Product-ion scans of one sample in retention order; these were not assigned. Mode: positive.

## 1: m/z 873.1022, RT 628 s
++ 5 to 25%: 81.0341,87.0466,176.1412,200.1272,203.1336,229.1485,233.1801,261.1777,262.1862,342.2248,349.0667,765.5114,850.1090. ++++ over 60%: 873.1014.

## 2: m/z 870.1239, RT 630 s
+++ 25 to 60%: 90.9778,99.0820,158.9713,229.1524,287.1859,417.2546,707.4741,843.3622,849.5818,850.6140. ++++ over 60%: 87.0454,200.1272,203.1355,226.9613.

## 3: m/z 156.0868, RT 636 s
++ 5 to 25%: 80.0532,81.0237,86.0616,103.0631,104.0544,112.0982,117.0622,127.0550,128.0661,128.9148,129.0799,154.0677. ++++ over 60%: 156.0864.

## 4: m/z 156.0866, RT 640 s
+ up to 5%: 127.0572. ++ 5 to 25%: 50.0308,103.0570,104.0523,115.0619,116.0556,117.8420,121.0049,128.0667,129.0750,130.0956,154.0761,154.1466. ++++ over 60%: 156.0862.

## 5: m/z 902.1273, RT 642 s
++ 5 to 25%: 88.0500,115.0771,227.9677,341.2065,475.3012,899.1420. +++ 25 to 60%: 87.0471,200.1368,203.1293,226.9625,242.9271,261.1767,879.1136. ++++ over 60%: 902.1301.

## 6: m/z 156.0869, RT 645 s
++ 5 to 25%: 104.0524,104.0668,106.0698,114.0665,115.0559,124.8511,128.0652,129.0744,143.0791,154.0699. ++++ over 60%: 156.0864.

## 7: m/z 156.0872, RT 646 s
+ up to 5%: 119.0865,129.0732,143.9413. ++ 5 to 25%: 77.0427,78.0369,79.9770,80.0499,104.0526,112.0775,128.0679,130.0892,153.8239,154.0706. ++++ over 60%: 156.0866.

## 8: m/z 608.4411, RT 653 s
++ 5 to 25%: 90.9763,163.0035,167.0087,167.0781,175.0279,200.9564,226.9538,301.0751,331.2482,337.1717,358.2119,439.0488,605.4875. ++++ over 60%: 608.4403.

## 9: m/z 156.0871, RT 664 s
+ up to 5%: 88.0837,104.0527,147.8260,154.0795,154.1398. ++ 5 to 25%: 78.0405,80.0535,97.0844,127.0576,128.0663,129.0724,145.0956. ++++ over 60%: 156.0862.

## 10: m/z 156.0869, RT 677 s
++ 5 to 25%: 47.8987,77.0392,80.0500,83.0387,121.0885,128.0674,129.0720,130.0712,141.0606,154.0705. ++++ over 60%: 156.0872.

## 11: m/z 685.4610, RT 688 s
+ up to 5%: 99.1223,148.9894,158.9722,226.9584,359.2184,497.2963,553.3557,561.3764,654.4815,665.4785,682.5947,683.4415,683.6782. ++++ over 60%: 685.4608.

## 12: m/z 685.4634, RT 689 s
+ up to 5%: 158.9678,226.9606,496.2886,553.3613,608.4166,609.4196,670.8940. ++++ over 60%: 685.4631.

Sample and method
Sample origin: Homo sapiens
MS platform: maXis
Material: breast milk
Method: RPLC positive mode, maXis impact HD
Data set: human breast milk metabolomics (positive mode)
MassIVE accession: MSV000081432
